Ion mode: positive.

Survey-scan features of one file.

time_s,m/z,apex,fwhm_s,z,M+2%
59,505.156,4.0e1,5,-,-
59,504.165,3.9e1,5,-,-
59,682.984,3.5e1,5,-,-
59,654.033,3.3e1,4,-,-
59,593.055,3.2e1,5,-,-
60,146.063,1.1e2,5,-,-
60,491.972,8.0e1,9,1,-
60,332.133,5.8e1,4,-,-
60,129.021,5.5e1,6,-,-
60,495.971,6.5e1,5,-,-
61,668.015,5.7e1,4,-,-
61,573.090,4.1e1,4,-,-
61,591.069,4.5e1,7,-,-
61,531.059,3.4e1,10,-,-
62,364.992,4.6e1,4,-,-
63,149.933,3.7e1,32,-,-
64,233.971,5.0e1,2,-,-
64,147.932,3.6e1,17,-,-
64,201.974,4.9e1,6,-,-
64,145.952,4.2e1,3,-,-
65,533.060,4.8e1,13,-,-
65,186.980,3.6e1,5,-,-
65,335.976,4.9e1,5,-,-
65,287.042,3.3e1,8,-,-
65,379.963,3.3e1,7,-,-
66,411.012,3.7e1,5,-,-
66,140.993,3.5e1,6,-,-
66,273.966,3.5e1,5,-,-
67,233.968,7.2e1,3,-,-
67,158.961,3.4e1,4,-,-
67,277.027,3.9e1,5,-,-
67,149.023,3.4e1,15,-,-
68,335.968,3.8e1,4,-,-
69,361.954,3.6e1,4,-,-
69,236.952,1.0e2,11,-,-
69,452.854,3.8e1,5,-,-
69,142.965,3.6e1,9,-,-
69,357.960,3.2e1,7,-,-
70,172.975,8.0e1,14,-,-
70,450.847,5.7e1,4,-,-
70,382.970,5.3e1,10,-,-
70,396.980,3.5e1,8,-,-
70,157.010,3.3e1,9,-,-
70,177.043,1.1e2,8,-,-
70,291.012,7.6e1,10,-,-
70,321.958,7.3e1,6,-,-
70,448.855,4.0e1,4,-,-
70,131.034,3.9e1,11,-,-
71,306.995,6.4e1,5,-,-
71,238.951,4.6e1,5,-,-
71,449.849,3.3e1,4,-,-
71,229.969,1.3e2,5,-,-
71,233.963,9.2e1,5,-,-
71,182.966,5.1e1,5,-,-
71,147.938,4.2e1,6,-,-
71,317.968,3.7e1,6,-,-
72,169.976,3.4e1,10,-,-
73,366.975,1.0e2,5,1,47
73,363.976,4.5e1,6,-,-
73,269.959,3.4e1,4,-,-
74,184.984,1.0e2,11,-,-
74,364.976,6.8e1,8,-,-
74,263.010,6.2e1,4,-,-
74,278.963,4.6e1,3,-,-
75,271.973,9.3e1,5,-,-
75,273.980,5.6e1,4,-,-
75,281.049,5.5e1,13,-,-
75,275.976,3.7e1,6,-,-
75,113.022,3.7e1,11,-,-
76,128.951,4.1e1,12,-,-
76,382.846,3.7e1,8,-,-
77,182.960,5.8e1,6,-,-
77,229.973,5.2e1,3,-,-
77,186.980,5.1e1,5,-,-
77,128.949,4.8e1,17,-,-
77,298.086,3.6e1,4,-,-
77,186.951,3.4e1,5,-,-
78,223.062,4.4e1,14,-,-
78,182.030,8.4e1,3,-,-
78,396.993,5.1e1,4,-,-
78,461.984,3.8e1,4,-,-
78,243.972,3.3e1,5,-,-
79,297.080,7.8e1,54,-,-
79,162.074,3.9e1,4,-,-
79,130.084,3.2e1,3,-,-
80,169.034,8.3e1,6,-,-
81,142.993,3.4e1,8,-,-
82,182.962,6.0e1,25,-,-
82,154.967,4.4e1,26,-,-
82,271.967,3.4e1,9,-,-
82,140.994,8.7e1,10,-,-
82,348.072,3.4e1,3,-,-
83,186.971,1.0e2,8,-,-
83,437.971,4.4e1,2,-,-
83,382.835,3.5e1,9,-,-
83,114.958,5.4e1,21,-,-
83,117.960,3.7e1,16,-,-
83,384.833,3.4e1,6,-,-
84,101.965,6.7e1,25,-,-
84,142.988,3.8e1,3,-,-
85,422.969,3.4e1,5,-,-
85,133.030,8.5e1,9,-,-
86,330.117,4.8e1,5,-,-
86,142.991,3.4e1,3,-,-
86,424.972,3.4e1,6,-,-
87,340.078,1.1e2,10,-,-
87,233.056,8.5e1,9,-,-
87,281.049,5.1e1,22,-,-
87,162.019,4.0e1,7,-,-
88,296.952,3.5e1,10,-,-
89,204.962,3.6e1,9,-,-
89,422.978,6.3e1,6,-,-
89,664.114,5.0e1,6,-,-
89,123.055,4.7e1,7,-,-
90,139.000,1.2e2,9,-,-
90,433.970,5.6e1,7,1,-
90,426.971,3.9e1,5,-,-
90,407.022,3.3e1,4,-,-
90,439.973,3.2e1,6,-,-
90,139.988,5.0e1,26,-,-
90,111.007,4.7e1,8,-,-
90,568.854,4.4e1,7,-,-
90,428.033,3.6e1,7,-,-
90,542.067,3.4e1,4,-,-
91,287.972,1.0e2,12,-,-
91,566.858,4.7e1,5,-,-
91,444.963,4.4e1,4,-,-
91,175.021,4.2e1,5,-,-
91,454.988,3.8e1,6,-,-
91,128.951,3.4e1,4,-,-
91,291.964,1.2e2,13,-,-
91,424.965,5.4e1,10,-,-
91,201.956,5.2e1,9,-,-
91,157.012,5.1e1,8,-,-
91,357.936,3.4e1,3,-,-
91,358.940,3.3e1,4,-,-
92,359.939,4.2e1,4,-,-
92,668.020,4.4e1,4,-,-
92,182.965,4.2e1,4,-,-
92,290.980,3.3e1,8,-,-
93,687.996,1.2e2,8,-,-
93,364.962,5.8e1,8,-,-
93,277.032,5.2e1,6,-,-
93,230.987,7.0e1,9,-,-
93,443.985,6.3e1,8,-,-
93,245.003,3.3e1,6,-,-
94,445.983,3.3e1,5,-,-
94,215.012,7.3e1,6,-,-
94,689.002,4.2e1,4,-,-
94,464.956,3.5e1,5,-,-
94,461.019,3.4e1,4,-,-
95,292.985,6.5e1,7,-,-
95,454.845,5.3e1,3,-,-
95,177.053,4.3e1,20,-,-
95,185.972,4.1e1,3,-,-
95,969.966,3.4e1,4,-,-
95,414.013,9.6e1,7,-,-
95,452.846,5.4e1,8,-,-
95,931.019,4.5e1,6,-,-
95,465.964,4.1e1,3,-,-
95,972.967,3.7e1,5,-,-
96,396.048,1.3e2,7,1,22
96,460.020,9.8e1,8,-,-
96,492.972,6.9e1,5,-,-
96,251.964,5.5e1,8,-,-
96,416.009,3.9e1,9,-,-
96,380.079,3.7e1,7,-,-
96,532.973,3.2e1,9,-,-
96,132.045,3.2e1,4,-,-
96,968.968,9.9e1,6,-,-
96,178.034,8.3e1,6,-,-
96,497.968,8.0e1,7,-,-
96,148.060,3.9e1,5,-,-
96,477.988,3.5e1,4,-,-
97,130.047,7.0e1,15,-,-
97,970.973,7.0e1,5,1,-
97,251.960,6.1e1,4,-,-
97,467.961,4.9e1,8,-,-
97,639.027,4.8e1,9,-,-
97,253.962,4.3e1,8,-,-
97,496.966,6.1e1,8,-,-
97,360.097,4.2e1,7,-,-
97,413.008,3.5e1,7,-,-
97,933.011,3.3e1,4,-,-
98,450.839,5.8e1,10,-,-
98,456.842,4.1e1,8,-,-
98,382.841,3.3e1,5,-,-
99,255.991,4.9e1,7,-,-
99,455.833,3.9e1,7,-,-
100,452.841,5.3e1,7,-,-
100,230.984,3.2e1,5,-,-
100,252.972,7.9e1,10,-,-
100,450.846,4.8e1,7,-,-
101,231.971,6.1e1,8,-,-
101,454.844,5.1e1,7,-,-
101,169.974,6.7e1,7,-,-
101,224.970,5.9e1,15,-,-
101,233.964,4.5e1,4,-,-
102,185.970,5.2e1,6,-,-
102,147.935,4.5e1,14,-,-
